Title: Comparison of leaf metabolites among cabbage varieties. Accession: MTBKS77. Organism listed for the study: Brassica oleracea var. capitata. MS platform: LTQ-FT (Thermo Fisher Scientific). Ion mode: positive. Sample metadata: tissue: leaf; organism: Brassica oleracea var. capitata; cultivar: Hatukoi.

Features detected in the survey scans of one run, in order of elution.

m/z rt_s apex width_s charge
253.086 2395 3.0e4 27 -
339.345 2395 2.4e4 10 -
309.997 2395 2.0e4 12 -
685.508 2395 8.5e3 51 -
308.000 2397 2.2e4 12 -
376.021 2397 1.4e4 23 -
1102.638 2397 9.3e3 14 -
338.346 2397 8.8e3 19 -
1124.754 2397 8.1e3 27 -
612.290 2397 7.9e3 15 -
1101.617 2399 1.4e4 118 -
610.296 2399 1.2e4 14 -
759.573 2399 9.5e3 10 -
724.508 2399 7.8e3 18 -
811.920 2403 3.1e4 53 -
685.467 2403 1.2e4 43 -
712.488 2403 1.1e4 19 -
311.995 2403 8.4e3 29 -
1317.753 2404 1.2e4 43 -
1218.776 2404 1.2e4 41 -
708.484 2404 1.0e4 14 -
1120.729 2406 6.0e4 742 1
266.232 2406 3.3e4 14 -
699.496 2406 1.8e4 72 -
833.473 2406 1.7e4 185 -
382.029 2408 2.9e4 121 -
545.943 2408 1.4e4 44 -
470.357 2410 2.9e4 170 -
608.267 2410 1.5e4 35 -
1134.745 2410 1.5e4 12 -
1104.706 2410 1.3e4 68 -
686.454 2410 1.1e4 30 -
381.026 2410 9.0e3 16 -
1101.631 2412 1.4e4 37 -
359.261 2412 1.1e4 19 -
345.282 2412 1.1e4 28 -
850.525 2412 8.2e3 35 -
308.000 2414 2.4e4 12 -
724.455 2414 8.0e3 18 -
541.281 2416 4.0e4 96 -
